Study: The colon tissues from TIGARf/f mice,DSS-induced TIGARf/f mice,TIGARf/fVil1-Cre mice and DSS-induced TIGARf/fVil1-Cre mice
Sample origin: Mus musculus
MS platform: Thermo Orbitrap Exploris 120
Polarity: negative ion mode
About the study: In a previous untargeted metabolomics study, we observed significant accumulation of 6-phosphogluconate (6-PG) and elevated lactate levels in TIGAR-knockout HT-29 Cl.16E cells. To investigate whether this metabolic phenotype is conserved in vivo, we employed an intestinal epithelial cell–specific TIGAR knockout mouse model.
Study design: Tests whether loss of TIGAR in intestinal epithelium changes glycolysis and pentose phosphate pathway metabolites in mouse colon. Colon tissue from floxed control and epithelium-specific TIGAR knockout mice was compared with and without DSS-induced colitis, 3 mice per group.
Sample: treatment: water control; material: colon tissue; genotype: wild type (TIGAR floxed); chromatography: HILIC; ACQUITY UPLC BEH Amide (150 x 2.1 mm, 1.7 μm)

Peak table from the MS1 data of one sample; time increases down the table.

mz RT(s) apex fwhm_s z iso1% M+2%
89.0244 565 2.4e5 4 - - -
83.0251 565 1.5e5 3 - - -
96.9696 565 2.3e5 11 - - -
119.9470 566 1.4e5 2 - - -
94.9806 568 1.5e5 1 - - -
116.9725 568 1.2e5 1 - - -
143.9914 568 4.8e5 1 - - -
83.0251 568 1.5e5 13 - - -
119.9470 568 1.4e5 5 - - -
116.9725 569 1.4e5 2 - - -
94.9806 570 1.6e5 3 - - -
89.0244 570 2.4e5 1 - - -
85.0043 570 5.5e5 10 - - -
89.0244 571 2.3e5 1 - - -
143.9915 572 4.9e5 4 - - -
96.9696 572 2.2e5 1 - - -
73.0295 572 1.2e5 3 - - -
119.9470 573 1.4e5 3 - - -
201.0255 573 7.0e5 218 1 13 -
116.9725 573 1.3e5 5 - - -
101.0244 574 1.4e5 5 - - -
143.9915 575 4.9e5 3 - - -
94.9806 575 1.6e5 3 - - -
116.9725 575 1.3e5 1 - - -
119.9470 576 1.4e5 2 - - -
73.0295 577 1.4e5 13 - - -
89.0244 578 2.4e5 5 - - -
78.9590 579 2.1e5 1 - - -
94.9806 579 1.7e5 3 - - -
143.9915 580 5.0e5 3 - - -
96.9696 580 2.5e5 9 - - -
94.9806 581 1.7e5 2 - - -
118.9926 581 1.3e5 8 - - -
85.0043 582 5.3e5 4 1 3 -
143.9915 582 5.0e5 2 - - -
119.9470 582 1.3e5 5 - - -
78.9590 582 2.3e5 3 - - -
78.9590 583 2.2e5 1 - - -
83.0251 584 1.5e5 13 - - -
119.9470 584 1.3e5 7 - - -
85.0043 585 5.5e5 5 - - -
78.9590 585 2.1e5 1 - - -
143.9915 586 4.8e5 4 - - -
119.0170 588 3.6e5 62 - - -
116.9725 588 1.4e5 9 - - -
78.9590 588 2.3e5 5 - - -
89.0244 589 2.5e5 10 - - -
85.0043 589 5.0e5 3 - - -
94.9806 589 1.8e5 9 - - -
143.9915 590 5.0e5 3 - - -
78.9590 590 2.1e5 3 - - -
94.9806 591 1.7e5 5 - - -
85.0043 591 5.2e5 2 - - -
83.0252 592 1.3e5 2 - - -
73.0295 593 1.3e5 12 - - -
89.0244 593 2.4e5 6 1 5 -
78.9590 593 2.1e5 2 - - -
143.9915 593 4.9e5 2 - - -
143.9915 595 5.0e5 3 - - -
94.9806 595 1.7e5 1 - - -
83.0251 596 1.5e5 23 - - -
119.9470 597 1.3e5 5 - - -
85.0043 598 4.7e5 3 - - -
93.0207 598 1.9e5 79 - - -
118.9926 598 1.4e5 14 - - -
143.9915 599 4.7e5 3 - - -
96.9696 599 2.7e5 19 - - -
94.9806 599 1.8e5 5 - - -
85.0043 600 4.9e5 3 - - -
119.9470 601 1.2e5 8 - - -
96.9696 602 2.7e5 3 - - -
94.9806 602 1.8e5 2 - - -
101.0244 602 1.4e5 24 - - -
118.9926 603 1.3e5 3 - - -
116.9286 604 3.7e5 75 - - -
85.0043 604 4.7e5 2 - - -
120.0316 604 3.2e5 5 - - -
94.9806 605 1.8e5 2 - - -
116.9725 605 1.3e5 14 - - -
78.9590 606 2.3e5 16 - - -
118.9926 607 1.4e5 3 - - -
143.9915 608 5.2e5 6 - - -
119.0170 608 3.4e5 5 - - -
94.9806 609 1.8e5 2 - - -
89.0244 610 2.5e5 5 - - -
73.0295 610 1.2e5 6 - - -
120.0316 610 3.1e5 4 - - -
119.9470 610 1.1e5 3 - - -
78.9590 611 2.3e5 2 - - -
94.9806 611 1.8e5 3 - - -
85.0043 612 5.4e5 20 - - -
78.9590 612 2.2e5 4 - - -
119.0170 613 3.2e5 5 - - -
89.0244 613 2.4e5 3 - - -
116.9725 613 1.4e5 7 - - -
119.0170 614 3.1e5 1 - - -
101.0244 614 1.2e5 4 - - -
89.0244 615 2.3e5 2 - - -
119.9470 616 1.3e5 9 - - -
94.9806 616 1.9e5 5 - - -
119.0170 617 3.3e5 4 - - -
116.9725 618 1.4e5 34 - - -
120.0316 619 3.1e5 10 - - -
101.0244 620 1.3e5 16 - - -
143.9915 620 4.8e5 8 - - -
143.9915 622 4.7e5 4 - - -
83.0251 622 1.5e5 7 - - -
89.0244 623 2.4e5 7 1 5 -
116.9286 623 3.6e5 16 - - -
120.0316 624 3.1e5 5 - - -
94.9806 624 1.8e5 3 - - -
119.9470 624 1.2e5 6 - - -
143.9914 626 4.6e5 1 1 3 -
94.9806 626 1.8e5 2 - - -
118.9926 626 1.4e5 21 - - -
73.0295 626 1.3e5 17 - - -
89.0244 628 2.4e5 3 - - -
94.9806 629 2.0e5 3 - - -
143.9914 629 4.8e5 2 - - -
94.9806 631 1.9e5 3 - - -
89.0244 632 2.4e5 4 - - -
85.0043 633 5.0e5 12 - - -
143.9915 633 4.7e5 5 - - -
83.0251 634 1.6e5 12 - - -
89.0244 635 2.4e5 3 - - -
78.9590 635 2.3e5 12 - - -
94.9806 635 1.9e5 1 - - -
85.0043 636 4.9e5 7 1 3 -
89.0244 638 2.5e5 4 - - -
94.9806 638 1.9e5 4 - - -
143.9915 638 4.8e5 4 - - -
83.0251 638 1.5e5 2 - - -
78.9590 639 2.3e5 4 - - -
118.9926 639 1.4e5 10 - - -
143.9915 643 4.6e5 9 - - -
116.9286 643 3.6e5 10 - - -
78.9590 643 2.4e5 5 - - -
94.9806 644 2.0e5 6 - - -
85.0043 645 4.8e5 7 1 3 -
78.9590 647 2.4e5 5 - - -
93.0207 649 1.8e5 5 - - -
94.9806 649 1.9e5 4 - - -
143.9915 651 4.4e5 3 - - -
118.9926 651 1.5e5 25 - - -
83.0251 652 1.5e5 12 - - -
120.0316 652 3.4e5 55 - - -
89.0244 652 2.5e5 13 - - -
78.9590 655 2.5e5 5 - - -
85.0043 657 5.4e5 20 1 3 -
101.0244 657 1.4e5 34 - - -
94.9806 658 2.2e5 9 - - -
89.0244 658 2.7e5 11 - - -
112.9858 659 4.9e5 1 - - -
94.9806 660 2.0e5 2 - - -
112.9859 663 4.6e5 1 - - -
143.9915 663 4.3e5 3 - - -
96.9696 664 3.9e5 66 - - -
78.9590 664 2.5e5 8 - - -
143.9915 664 4.1e5 3 - - -
94.9806 664 2.0e5 2 - - -
112.9858 665 4.4e5 2 - - -
94.9806 666 1.9e5 1 - - -
116.9286 667 3.4e5 3 - - -
118.9926 667 1.5e5 5 - - -
143.9915 668 4.3e5 5 1 3 -
116.9286 669 3.5e5 2 - - -
78.9590 669 2.5e5 6 - - -
101.0244 669 1.2e5 12 - - -
83.0251 670 1.6e5 11 - - -
96.9696 670 3.7e5 3 - - -
85.0043 671 4.2e5 3 - - -
93.0207 672 1.8e5 21 - - -
112.9856 672 5.1e5 4 - - -
83.0251 672 1.6e5 5 - - -
85.0043 675 3.8e5 4 - - -
112.9856 675 5.0e5 3 - - -
143.9914 676 4.4e5 5 1 3 -
78.9590 678 2.3e5 3 - - -
83.0251 678 1.5e5 5 - - -
85.0043 678 4.6e5 6 - - -
89.0244 679 2.9e5 15 1 4 -
313.9310 683 2.0e5 116 - - -
89.0244 683 2.7e5 4 - - -
112.9858 683 5.1e5 1 - - -
143.9915 683 4.0e5 3 - - -
96.9696 684 3.0e5 3 - - -
78.9593 684 1.7e5 2 - - -
85.0043 684 3.8e5 3 - - -
112.9858 685 5.2e5 2 - - -
119.9470 685 1.1e5 39 - - -
116.9286 685 4.5e5 15 - - -
89.0244 685 2.4e5 1 - - -
73.0295 685 1.4e5 59 - - -
166.9837 686 3.7e5 93 - - -
272.8832 686 1.4e5 34 - - -
120.0316 686 3.1e5 8 - - -
89.0244 686 2.4e5 4 - - -
154.9474 687 6.4e5 105 - - -
143.9914 687 3.8e5 3 - - -
116.9285 687 4.4e5 1 - - -
94.9806 687 2.7e5 22 - - -
194.9058 688 5.7e5 221 - - -
143.9914 688 4.0e5 1 - - -
118.9926 688 1.8e5 25 - - -
116.9286 689 4.8e5 3 - - -
83.0251 689 1.3e5 3 - - -
236.9529 689 1.1e5 184 - - -
116.9285 690 4.4e5 1 - - -
89.0244 690 2.2e5 4 - - -
112.9858 691 5.2e5 2 1 3 -
119.9470 691 1.2e5 4 - - -
143.9915 692 4.2e5 3 - - -
116.9286 692 4.3e5 11 - - -
120.0316 693 2.9e5 6 - - -
223.0283 693 1.9e5 11 - - -
119.9470 693 1.4e5 3 - - -
351.2323 693 1.3e5 3 1 26 -
85.0043 693 4.0e5 8 - - -
417.3217 694 1.7e5 3 1 25 -
101.0608 694 1.2e5 11 - - -
94.9806 694 2.5e5 9 - - -
112.9858 694 5.3e5 2 - - -
85.0043 695 3.4e5 1 - - -
101.0608 697 1.2e5 3 - - -
143.9915 697 4.5e5 5 - - -
85.0043 697 3.6e5 3 - - -
120.0316 698 3.1e5 3 - - -
116.9725 698 1.6e5 8 - - -
118.9926 698 1.4e5 9 - - -
119.9470 698 1.4e5 2 - - -
85.0043 699 3.4e5 2 - - -
93.0207 699 1.9e5 38 - - -
143.9915 699 4.5e5 1 1 3 -
345.0150 699 1.1e5 35 - - -
119.9470 700 1.7e5 2 - - -
73.0295 700 1.5e5 10 - - -
99.0064 700 1.2e5 12 - - -
410.9869 701 1.4e5 34 - - -
85.0043 702 3.2e5 3 - - -
116.9725 703 1.6e5 3 - - -
143.9915 704 4.4e5 16 - - -
85.0043 704 3.5e5 1 1 3 -
85.0043 705 2.7e5 1 - - -
328.9843 705 1.5e5 34 - - -
119.9470 705 1.9e5 5 - - -
118.9926 706 1.2e5 7 - - -
85.0043 707 4.0e5 2 - - -
85.0043 709 3.1e5 3 - - -
101.0608 710 1.6e5 13 - - -
246.9812 711 1.8e5 30 1 5 -
85.0043 711 4.6e5 1 - - -
85.0043 713 3.4e5 2 - - -
613.4625 714 4.5e5 4 1 51 12
85.0043 714 3.0e5 1 - - -
101.0608 714 1.6e5 3 - - -
73.0295 714 1.7e5 16 - - -
85.0043 715 6.1e5 1 1 2 -
85.0043 717 3.9e5 2 - - -
76.9700 717 1.2e5 6 - - -
85.0043 719 3.4e5 3 - - -
94.9806 719 3.9e5 16 - - -
120.0316 720 3.3e5 21 - - -
655.5518 724 1.6e5 4 1 43 -
85.0043 725 4.8e5 7 - - -
116.9286 726 4.9e5 27 - - -
725.4937 727 1.7e5 9 2 76 -
712.4858 727 1.1e5 9 - - -
85.0043 728 4.5e5 2 - - -
120.0316 728 3.3e5 9 - - -
119.9470 729 2.6e5 24 - - -
94.9806 729 5.2e5 10 - - -
243.8993 729 2.6e5 28 - - -
116.9286 729 5.0e5 2 - - -
101.0608 729 2.1e5 10 - - -
392.9760 729 1.2e5 55 - - -
120.0316 732 3.3e5 3 - - -
116.9286 732 5.7e5 5 - - -
93.0207 733 2.1e5 28 - - -
94.9806 733 5.5e5 7 - - -
85.0043 735 4.8e5 6 - - -
85.0043 736 5.5e5 2 - - -
120.0316 736 3.4e5 8 - - -
101.0608 737 2.5e5 9 - - -
116.9286 738 6.2e5 3 - - -
135.0200 738 1.7e5 37 - - -
85.0043 739 6.4e5 3 - - -
116.9285 740 6.1e5 2 - - -
76.9700 740 2.1e5 23 - - -
168.9894 741 8.5e5 97 - - -
94.9806 741 5.9e5 5 - - -
212.0751 742 3.5e5 86 - - -
120.0316 742 3.4e5 2 - - -
76.9700 742 2.2e5 3 - - -
85.0043 742 5.3e5 4 - - -
93.0206 742 2.0e5 4 - - -
119.9470 743 2.9e5 14 - - -
242.9853 743 2.3e5 83 - - -
93.0206 744 1.8e5 1 - - -
161.9136 744 1.8e5 21 - - -
374.8793 745 1.9e5 24 - - -
101.0608 745 2.8e5 6 - - -
389.2903 746 1.2e5 62 - - -
459.8571 746 1.2e5 22 - - -
119.9470 746 3.3e5 3 - - -
121.9441 748 1.2e5 53 - - -
478.9742 748 1.2e5 73 - - -
155.9470 749 2.2e5 34 - - -
160.9355 749 1.3e5 18 - - -
518.8246 749 1.2e5 14 - - -
726.5002 749 1.3e5 16 - - -
119.9470 749 3.1e5 22 - - -
278.9973 749 1.3e5 48 - - -
198.9908 750 1.5e5 35 - - -
401.8982 750 5.6e5 19 - - -
603.8017 750 1.2e5 14 - - -
178.9837 750 3.7e5 30 - - -
486.8760 750 3.7e5 17 - - -
672.8052 750 1.8e5 13 - - -
293.8910 751 3.5e5 31 - - -
502.8500 751 3.1e5 17 - - -
314.8734 751 2.7e5 48 - - -
280.9974 751 1.6e5 27 - - -
231.9435 751 8.3e5 25 - - -
299.0081 751 4.9e5 31 1 17 -
571.8538 751 2.8e5 16 - - -
93.0094 751 1.8e5 97 - - -
174.9543 751 1.8e5 47 - - -
356.9200 751 1.7e5 32 1 32 -
95.9802 751 1.3e5 18 - - -
274.9716 751 2.1e5 24 - - -
725.4939 751 1.6e5 16 2 98 -
234.9215 751 5.3e5 37 - - -
257.9602 751 4.1e5 35 - - -
392.8503 751 2.0e5 35 - - -
233.9242 752 6.6e5 37 - - -
434.8609 752 1.9e5 52 1 33 -
76.9700 752 7.9e5 15 - - -
221.0307 752 4.7e5 35 - - -
258.9577 752 3.5e5 30 - - -
398.9306 752 2.5e5 50 - - -
335.9381 752 1.3e5 24 - - -
712.4859 752 1.2e5 16 2 87 -
254.9066 752 5.2e5 50 - - -
166.9838 752 2.2e5 26 - - -
416.8866 752 1.7e5 39 1 24 -
197.9934 752 1.3e5 30 - - -
374.8940 753 4.2e5 56 - - -
417.8721 753 2.7e5 17 - - -
587.8277 753 2.6e5 16 - - -
294.8880 753 2.3e5 31 - - -
656.8316 753 1.3e5 13 - - -
316.9208 753 3.2e5 21 - - -
201.0201 753 1.7e5 46 - - -
182.9641 753 2.4e5 26 - - -
332.8840 753 1.9e5 48 - - -
156.9441 754 1.6e5 26 - - -
362.9999 754 1.4e5 43 - - -
173.9575 755 2.3e5 33 - - -
334.9385 755 5.9e5 41 - - -
338.9636 755 5.7e5 52 - - -
155.0018 755 2.3e5 47 - - -
310.9020 755 3.6e5 35 - - -
278.9432 755 2.3e5 35 - - -
194.9398 755 1.2e5 50 - - -
176.9837 755 2.0e5 47 - - -
85.0043 756 8.0e5 7 - - -
713.4932 758 1.3e5 20 - - -
73.0295 759 6.3e5 14 - - -
250.1531 761 1.7e5 44 - - -
436.3622 761 1.4e5 46 - - -
76.9700 761 6.0e5 7 - - -
471.3354 761 1.1e5 21 - - -
73.0295 762 7.5e5 3 - - -
381.2308 763 2.0e5 45 - - -
85.0043 764 8.9e5 3 - - -
353.1995 764 2.3e5 45 - - -
85.0043 766 9.2e5 5 - - -
281.2486 767 2.3e5 42 1 25 -
349.2048 768 1.3e5 42 - - -
417.2283 768 1.2e5 38 - - -
227.2017 768 4.3e5 47 - - -
221.1547 769 2.6e5 74 - - -
294.1795 769 1.8e5 42 - - -
85.0043 770 7.3e5 2 - - -
101.0608 771 3.7e5 33 - - -
85.0043 772 8.1e5 2 - - -
177.0921 773 1.4e5 37 - - -
195.1390 773 1.6e5 94 - - -
276.0296 773 2.0e5 42 - - -
351.2199 773 1.2e5 41 - - -
309.1741 774 3.0e5 47 - - -
269.1396 774 2.5e5 43 1 20 -
269.2486 774 1.7e5 43 - - -
115.0765 774 1.8e5 36 - - -
379.2961 775 2.7e5 44 1 28 -
171.1390 775 2.0e5 46 - - -
407.3275 775 3.2e5 46 - - -
241.2173 775 2.0e5 43 - - -
144.1111 775 1.3e5 37 - - -
399.2173 776 1.9e5 46 - - -
